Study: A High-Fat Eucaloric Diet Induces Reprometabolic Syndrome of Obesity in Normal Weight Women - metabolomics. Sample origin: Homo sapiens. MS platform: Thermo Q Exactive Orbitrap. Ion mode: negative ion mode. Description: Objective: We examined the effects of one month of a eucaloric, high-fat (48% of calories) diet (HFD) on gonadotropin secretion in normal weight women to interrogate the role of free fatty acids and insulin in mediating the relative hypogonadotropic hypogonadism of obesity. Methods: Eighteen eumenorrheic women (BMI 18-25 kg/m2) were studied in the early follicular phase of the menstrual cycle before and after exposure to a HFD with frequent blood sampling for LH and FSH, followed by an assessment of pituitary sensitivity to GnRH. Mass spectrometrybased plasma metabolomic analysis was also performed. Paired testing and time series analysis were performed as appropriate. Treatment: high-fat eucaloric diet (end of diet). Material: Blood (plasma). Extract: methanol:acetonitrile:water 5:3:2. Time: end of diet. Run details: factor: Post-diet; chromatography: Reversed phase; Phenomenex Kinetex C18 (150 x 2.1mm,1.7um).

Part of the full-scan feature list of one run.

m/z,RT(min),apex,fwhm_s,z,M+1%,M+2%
222.121,1.97,3.2e5,6,-,-,-
747.567,1.97,2.5e5,15,1,57,-
885.551,1.97,2.5e5,8,1,48,-
208.105,1.97,2.4e5,7,1,24,-
381.232,1.97,1.9e5,2,-,-,-
803.565,1.97,1.7e5,19,-,-,-
590.347,1.97,1.6e5,5,1,31,-
638.368,1.97,1.0e5,16,-,-,-
353.217,1.97,9.3e4,4,-,-,-
295.086,1.97,7.5e4,4,-,-,-
329.289,1.97,7.2e4,15,-,-,-
473.349,1.97,7.2e4,5,-,-,-
327.218,1.97,5.9e4,12,-,-,-
671.467,1.97,5.5e4,10,-,-,-
794.935,1.97,5.2e4,6,-,-,-
161.913,1.97,5.2e4,4,-,-,-
115.006,1.97,4.8e4,10,-,-,-
501.283,1.97,4.7e4,7,-,-,-
199.133,1.98,2.5e5,4,-,-,-
419.248,1.98,1.8e5,8,1,26,-
73.028,1.98,1.7e5,33,-,-,-
506.289,1.98,1.5e5,5,-,-,-
580.326,1.98,1.5e5,4,-,-,-
373.242,1.98,7.4e4,8,-,-,-
664.384,1.98,6.7e4,12,-,-,-
329.161,1.98,5.4e4,4,-,-,-
857.676,1.98,5.2e4,5,-,-,-
187.097,1.98,3.4e4,3,-,-,-
321.211,1.98,1.2e5,3,-,-,-
576.295,1.98,9.0e4,5,-,-,-
425.258,1.98,8.6e4,2,-,-,-
604.363,1.98,7.0e4,6,-,-,-
529.314,1.98,6.2e4,9,-,-,-
830.496,1.98,5.4e4,11,-,-,-
351.220,1.99,1.4e5,3,-,-,-
152.034,1.99,1.8e5,2,-,-,-
211.127,1.99,9.8e4,9,-,-,-
355.249,1.99,5.6e4,7,-,-,-
291.164,1.99,5.3e4,3,-,-,-
195.102,1.99,4.6e4,4,-,-,-
213.149,2.00,2.9e5,8,1,16,-
473.283,2.00,2.5e5,2,1,28,-
632.319,2.00,2.3e5,6,1,38,-
500.279,2.00,2.0e5,9,-,-,-
528.310,2.00,1.9e5,10,-,-,-
343.071,2.00,8.4e4,7,-,-,-
636.262,2.00,8.1e4,4,-,-,-
646.335,2.00,7.9e4,5,-,-,-
652.384,2.00,6.9e4,11,-,-,-
745.552,2.00,6.6e4,13,-,-,-
294.179,2.00,6.5e4,2,-,-,-
708.411,2.00,6.1e4,10,-,-,-
680.379,2.00,6.1e4,12,-,-,-
433.263,2.00,4.9e4,8,-,-,-
165.055,2.00,4.9e4,7,-,-,-
389.238,2.00,4.7e4,11,-,-,-
257.140,2.00,4.2e4,2,-,-,-
283.192,2.01,2.9e5,5,1,17,-
257.176,2.01,2.7e5,4,-,-,-
277.145,2.01,2.7e5,3,-,-,-
417.232,2.01,1.3e5,9,-,-,-
624.353,2.01,1.1e5,11,-,-,-
395.248,2.01,8.3e4,2,-,-,-
526.315,2.01,7.8e4,7,-,-,-
497.129,2.01,7.2e4,7,-,-,-
483.246,2.01,6.8e4,6,-,-,-
504.309,2.01,6.6e4,5,-,-,-
666.400,2.01,6.4e4,13,-,-,-
694.394,2.01,5.9e4,10,-,-,-
722.426,2.01,5.8e4,9,-,-,-
419.230,2.01,4.8e4,3,-,-,-
506.326,2.01,1.0e5,13,-,-,-
299.198,2.01,9.7e4,2,-,-,-
507.158,2.01,8.9e4,7,-,-,-
439.274,2.01,7.5e4,2,-,-,-
546.282,2.01,6.1e4,3,-,-,-
122.023,2.01,5.1e4,5,-,-,-
579.088,2.01,4.7e4,4,-,-,-
195.138,2.02,3.9e4,2,-,-,-
144.922,2.02,3.8e5,12,-,-,-
524.148,2.02,8.4e4,8,-,-,-
160.935,2.02,6.9e4,15,-,-,-
94.040,2.02,5.7e4,3,-,-,-
126.030,2.02,4.7e4,3,-,-,-
151.061,2.02,4.4e4,3,-,-,-
270.208,2.03,1.4e5,3,-,-,-
343.213,2.03,1.2e5,4,-,-,-
199.170,2.03,1.0e5,5,-,-,-
142.019,2.03,7.0e4,21,-,-,-
257.133,2.03,5.6e4,8,-,-,-
268.192,2.03,5.5e4,6,-,-,-
137.046,2.03,4.7e4,3,-,-,-
97.028,2.03,4.6e4,3,-,-,-
560.300,2.03,4.3e4,2,-,-,-
433.238,2.03,4.0e4,5,-,-,-
221.067,2.03,3.9e4,2,-,-,-
209.118,2.03,2.4e5,10,-,-,-
315.058,2.03,6.5e4,1,-,-,-
281.140,2.03,5.8e4,7,-,-,-
125.096,2.03,5.7e4,2,-,-,-
281.176,2.03,4.8e4,5,-,-,-
145.923,2.03,4.6e4,6,-,-,-
503.109,2.04,2.4e5,11,1,37,21
297.047,2.04,1.8e5,2,-,-,-
445.138,2.04,1.8e5,9,-,-,-
153.091,2.04,1.7e5,3,-,-,-
167.107,2.04,1.6e5,8,-,-,-
521.119,2.04,6.5e4,7,-,-,-
829.580,2.04,5.7e4,10,-,-,-
157.900,2.04,5.2e4,4,-,-,-
567.352,2.04,4.7e4,6,-,-,-
528.275,2.04,4.1e4,2,-,-,-
215.051,2.05,1.7e5,2,-,-,-
203.093,2.05,8.7e4,3,-,-,-
191.093,2.05,7.0e4,3,-,-,-
174.067,2.05,6.9e4,4,-,-,-
216.089,2.05,6.2e4,4,-,-,-
176.082,2.05,6.0e4,4,-,-,-
181.123,2.05,5.2e4,2,-,-,-
599.321,2.05,5.2e4,4,-,-,-
117.045,2.05,4.9e4,3,-,-,-
148.062,2.05,4.8e4,2,-,-,-
137.071,2.05,4.3e4,2,-,-,-
446.140,2.06,5.0e4,6,-,-,-
444.143,2.06,3.7e5,12,-,-,-
359.263,2.06,1.5e5,9,-,-,-
191.107,2.06,1.4e5,8,-,-,-
834.507,2.06,1.0e5,12,-,-,-
538.316,2.06,9.8e4,9,-,-,-
612.332,2.06,7.6e4,7,-,-,-
422.257,2.06,7.5e4,6,-,-,-
437.291,2.06,7.2e4,2,-,-,-
185.118,2.06,4.5e4,4,-,-,-
233.155,2.06,3.9e4,2,-,-,-
114.989,2.06,3.8e4,3,-,-,-
262.976,2.06,3.6e4,4,-,-,-
215.165,2.07,3.3e5,12,-,-,-
431.176,2.07,2.5e5,4,1,24,-
421.149,2.07,1.5e5,10,-,-,-
311.118,2.07,9.8e4,5,-,-,-
237.150,2.07,8.4e4,4,-,-,-
435.242,2.07,6.8e4,12,-,-,-
319.195,2.07,5.1e4,7,-,-,-
91.021,2.07,4.8e4,1,-,-,-
552.331,2.07,4.7e4,3,-,-,-
567.125,2.07,4.2e4,2,-,-,-
285.066,2.07,1.7e5,2,-,-,-
224.027,2.07,1.4e5,2,-,-,-
225.025,2.07,8.9e4,2,-,-,-
291.160,2.07,7.9e4,3,-,-,-
155.107,2.07,7.9e4,9,-,-,-
299.187,2.07,7.7e4,4,-,-,-
857.676,2.07,4.7e4,3,-,-,-
295.155,2.07,4.6e4,1,-,-,-
286.203,2.08,1.0e5,2,-,-,-
294.180,2.08,4.7e4,2,-,-,-
272.187,2.08,4.5e4,1,-,-,-
360.266,2.08,3.3e4,3,-,-,-
147.117,2.09,6.2e4,2,-,-,-
271.192,2.09,1.5e5,4,-,-,-
566.348,2.09,1.4e5,7,-,-,-
295.192,2.09,5.8e4,4,-,-,-
391.234,2.09,5.6e4,7,-,-,-
162.953,2.10,2.9e5,2,-,-,-
420.287,2.10,8.4e4,7,-,-,-
87.839,2.10,8.0e4,11,-,-,-
817.581,2.10,7.9e4,8,-,-,-
92.032,2.10,6.5e4,3,-,-,-
94.028,2.10,6.3e4,7,-,-,-
698.514,2.10,4.5e4,4,-,-,-
221.067,2.10,4.1e4,2,-,-,-
295.228,2.10,4.0e4,2,-,-,-
239.129,2.10,1.9e5,4,-,-,-
239.165,2.10,1.5e5,4,-,-,-
223.134,2.10,7.5e4,9,-,-,-
480.311,2.10,7.1e4,9,-,-,-
371.226,2.10,6.1e4,11,-,-,-
319.177,2.10,5.1e4,8,-,-,-
740.518,2.10,4.3e4,5,-,-,-
282.208,2.11,3.5e5,4,1,16,-
468.192,2.11,2.4e5,8,1,33,-
421.263,2.11,1.8e5,17,-,-,-
371.139,2.11,1.3e5,6,-,-,-
102.955,2.11,1.1e5,19,-,-,-
339.236,2.11,1.1e5,19,-,-,-
501.111,2.11,1.0e5,17,-,-,-
497.168,2.11,9.9e4,7,-,-,-
425.132,2.11,8.9e4,8,-,-,-
506.138,2.11,6.9e4,12,-,-,-
367.198,2.11,6.1e4,6,-,-,-
749.531,2.11,6.0e4,6,-,-,-
357.229,2.11,5.7e4,6,-,-,-
418.271,2.11,5.4e4,6,-,-,-
742.540,2.11,4.7e4,2,-,-,-
802.561,2.11,3.5e5,22,-,-,-
347.226,2.11,3.8e4,4,-,-,-
277.145,2.12,1.6e5,3,-,-,-
357.247,2.12,1.1e5,21,-,-,-
197.191,2.12,5.3e4,3,-,-,-
213.186,2.12,4.4e4,4,-,-,-
838.538,2.12,3.8e4,3,-,-,-
419.284,2.13,2.8e5,8,-,-,-
406.272,2.13,2.3e5,9,-,-,-
447.172,2.13,2.0e5,10,-,-,-
417.268,2.13,2.0e5,12,-,-,-
407.284,2.13,1.6e5,18,-,-,-
491.144,2.13,1.6e5,8,-,-,-
444.198,2.13,1.4e5,10,-,-,-
448.171,2.13,1.1e5,5,-,-,-
353.184,2.13,1.0e5,8,-,-,-
105.018,2.13,9.7e4,33,-,-,-
219.102,2.13,9.4e4,2,-,-,-
247.134,2.13,8.9e4,5,-,-,-
826.561,2.13,7.9e4,17,-,-,-
207.139,2.13,7.7e4,2,-,-,-
343.268,2.13,6.9e4,13,-,-,-
435.278,2.13,6.2e4,14,-,-,-
804.569,2.13,5.9e4,13,-,-,-
492.283,2.13,5.0e4,3,-,-,-
468.235,2.13,5.0e4,4,-,-,-
505.160,2.13,5.0e4,2,-,-,-
434.154,2.13,3.4e4,2,-,-,-
119.034,2.13,2.5e5,18,-,-,-
828.577,2.13,1.1e5,21,-,-,-
858.527,2.13,6.8e4,16,1,73,-
835.511,2.13,5.6e4,8,-,-,-
371.066,2.14,7.2e4,1,-,-,-
437.291,2.14,5.4e4,3,-,-,-
211.134,2.14,2.2e5,3,-,-,-
473.219,2.15,2.9e5,4,1,29,-
433.152,2.15,1.7e5,8,-,-,-
309.208,2.15,1.5e5,6,-,-,-
368.163,2.15,8.0e4,10,-,-,-
297.207,2.15,7.2e4,7,-,-,-
481.266,2.15,6.5e4,8,-,-,-
285.207,2.16,2.4e5,3,-,-,-
431.177,2.16,1.7e5,4,-,-,-
225.111,2.16,9.4e4,2,-,-,-
249.150,2.16,4.6e4,4,-,-,-
371.244,2.17,9.1e4,2,-,-,-
240.089,2.17,6.7e4,3,-,-,-
101.034,2.17,5.6e4,12,-,-,-
135.038,2.18,4.9e4,2,-,-,-
503.163,2.18,3.7e5,9,1,28,-
229.181,2.18,3.1e5,7,-,-,-
225.149,2.18,1.0e5,3,-,-,-
385.171,2.18,1.0e5,9,-,-,-
129.975,2.18,9.4e4,10,-,-,-
327.218,2.18,5.9e4,3,-,-,-
96.044,2.18,5.6e4,3,-,-,-
354.203,2.19,1.1e5,11,-,-,-
448.168,2.19,6.9e4,3,-,-,-
315.075,2.19,3.2e5,2,-,-,-
297.047,2.19,1.6e5,2,-,-,-
359.084,2.19,1.5e5,2,-,-,-
253.181,2.19,1.3e5,3,-,-,-
413.166,2.20,2.3e5,13,-,-,-
467.251,2.20,1.3e5,11,-,-,-
257.212,2.20,1.2e5,3,-,-,-
749.532,2.20,7.2e4,3,-,-,-
160.934,2.20,6.6e4,2,-,-,-
85.173,2.20,6.1e4,3,-,-,-
116.034,2.20,6.4e4,3,-,-,-
490.149,2.21,3.2e5,10,-,-,-
306.201,2.21,2.1e5,11,-,-,-
449.295,2.21,9.3e4,19,-,-,-
421.300,2.21,7.5e4,13,-,-,-
532.251,2.21,7.3e4,3,-,-,-
405.305,2.21,2.0e5,12,-,-,-
255.197,2.21,1.9e5,10,-,-,-
367.215,2.21,1.8e5,11,-,-,-
106.036,2.21,1.7e5,5,-,-,-
241.217,2.21,6.7e4,16,-,-,-
234.100,2.21,6.7e4,3,-,-,-
359.245,2.21,6.5e4,13,-,-,-
257.176,2.22,2.8e5,2,-,-,-
315.254,2.23,1.0e5,5,-,-,-
296.127,2.23,1.0e5,9,-,-,-
124.058,2.23,9.0e4,14,-,-,-
270.111,2.23,8.4e4,5,-,-,-
208.062,2.23,8.3e4,3,-,-,-
77.013,2.23,7.6e4,3,-,-,-
139.061,2.23,7.3e4,3,-,-,-
253.084,2.23,7.3e4,2,-,-,-
155.045,2.23,6.3e4,2,-,-,-
215.010,2.23,9.7e4,29,-,-,-
241.181,2.24,3.2e5,8,-,-,-
127.050,2.24,2.0e5,14,-,-,-
353.209,2.24,1.6e5,15,-,-,-
390.277,2.24,1.2e5,22,-,-,-
437.291,2.24,1.2e5,2,-,-,-
180.033,2.24,9.1e4,21,-,-,-
299.223,2.24,8.8e4,5,-,-,-
174.041,2.24,7.1e4,3,-,-,-
765.528,2.24,2.5e5,18,-,-,-
531.249,2.24,1.7e5,22,-,-,-
87.839,2.24,1.2e5,10,-,-,-
453.323,2.24,1.0e5,3,-,-,-
377.255,2.24,8.6e4,11,-,-,-
126.066,2.24,8.5e4,10,-,-,-
178.081,2.24,6.7e4,4,-,-,-
85.173,2.24,6.2e4,3,-,-,-
738.509,2.25,3.6e5,21,1,51,-
209.083,2.25,7.5e4,3,-,-,-
838.539,2.25,7.0e4,3,-,-,-
473.385,2.25,6.7e4,1,-,-,-
237.150,2.25,1.7e5,2,-,-,-
295.228,2.25,1.3e5,11,-,-,-
307.195,2.25,1.2e5,12,-,-,-
221.154,2.25,1.0e5,3,-,-,-
271.228,2.26,3.4e5,3,1,18,-
205.109,2.26,1.1e5,16,-,-,-
267.197,2.26,7.8e4,3,-,-,-
227.201,2.27,1.0e5,8,-,-,-
221.104,2.27,8.2e4,3,-,-,-
84.021,2.27,5.0e4,2,-,-,-
467.233,2.28,2.3e5,26,-,-,-
816.578,2.28,1.4e5,24,-,-,-
724.530,2.28,8.9e4,23,-,-,-
509.261,2.28,6.2e4,5,-,-,-
403.289,2.29,3.3e5,18,1,24,-
243.197,2.29,1.9e5,11,-,-,-
212.057,2.29,8.8e4,5,-,-,-
285.111,2.29,8.0e4,3,-,-,-
129.029,2.29,6.6e4,4,-,-,-
149.082,2.29,3.7e5,2,-,-,-
191.093,2.29,3.7e5,8,-,-,-
215.105,2.29,3.6e5,5,-,-,-
187.098,2.29,3.4e5,4,-,-,-
122.071,2.29,3.2e5,3,-,-,-
201.078,2.29,3.0e5,5,-,-,-
202.109,2.29,3.0e5,3,-,-,-
112.050,2.29,2.5e5,10,-,-,-
117.044,2.29,2.5e5,7,-,-,-
176.082,2.29,2.3e5,7,-,-,-
110.071,2.29,2.0e5,2,-,-,-
280.132,2.29,1.9e5,6,-,-,-
131.060,2.29,1.8e5,3,-,-,-
137.082,2.29,1.7e5,3,-,-,-
149.054,2.29,1.6e5,3,-,-,-
163.098,2.29,1.5e5,18,-,-,-
145.059,2.29,1.4e5,6,-,-,-
75.007,2.29,1.2e5,3,-,-,-
253.084,2.29,1.1e5,16,-,-,-
267.100,2.29,1.1e5,10,-,-,-
217.120,2.29,1.0e5,5,-,-,-
208.062,2.29,1.0e5,8,-,-,-
256.132,2.29,9.5e4,5,-,-,-
228.125,2.29,7.9e4,5,-,-,-
240.108,2.29,7.7e4,1,-,-,-
203.093,2.30,3.7e5,9,-,-,-
175.098,2.30,3.2e5,3,-,-,-
241.121,2.30,3.1e5,2,-,-,-
253.121,2.30,2.5e5,3,-,-,-
257.116,2.30,2.5e5,8,-,-,-
242.105,2.30,2.2e5,3,-,-,-
160.087,2.30,2.0e5,4,-,-,-
229.121,2.30,1.8e5,5,-,-,-
279.112,2.30,1.7e5,5,-,-,-
307.143,2.30,1.5e5,5,-,-,-
137.071,2.30,1.5e5,7,-,-,-
190.109,2.30,1.5e5,4,-,-,-
148.087,2.30,1.5e5,2,-,-,-
282.148,2.30,1.2e5,3,-,-,-
319.143,2.30,1.0e5,4,-,-,-
260.116,2.30,9.2e4,2,-,-,-
186.067,2.30,9.0e4,2,-,-,-
216.125,2.30,9.0e4,3,-,-,-
267.137,2.30,8.8e4,3,-,-,-
206.104,2.30,8.3e4,4,-,-,-
295.143,2.30,7.9e4,2,-,-,-
139.070,2.30,7.0e4,10,-,-,-
113.071,2.30,6.9e4,4,-,-,-
313.239,2.30,2.2e5,4,-,-,-
306.202,2.30,1.9e5,4,-,-,-
751.548,2.30,7.7e4,3,-,-,-
166.040,2.31,2.4e5,2,-,-,-
341.174,2.31,1.6e5,11,-,-,-
433.103,2.31,1.1e5,1,-,-,-
188.082,2.31,9.4e4,4,-,-,-
409.263,2.31,7.5e4,4,-,-,-
612.332,2.31,6.9e4,2,-,-,-
426.188,2.31,1.4e5,16,-,-,-
838.540,2.31,7.5e4,2,-,-,-
777.562,2.32,6.4e4,3,-,-,-
389.258,2.32,9.3e4,4,-,-,-
688.582,2.32,5.4e4,2,-,-,-
306.200,2.33,1.5e5,2,-,-,-
298.247,2.33,7.2e4,3,-,-,-
77.013,2.33,7.1e4,2,-,-,-
513.238,2.33,1.5e5,26,-,-,-
283.228,2.33,8.8e4,3,-,-,-
267.112,2.34,7.1e4,6,-,-,-
141.066,2.35,9.6e4,23,-,-,-
149.071,2.35,7.3e4,4,-,-,-
421.300,2.35,6.8e4,4,-,-,-
220.084,2.35,5.8e4,3,-,-,-
100.003,2.35,7.5e4,12,-,-,-
121.003,2.35,6.4e4,4,-,-,-
231.089,2.36,1.0e5,8,-,-,-
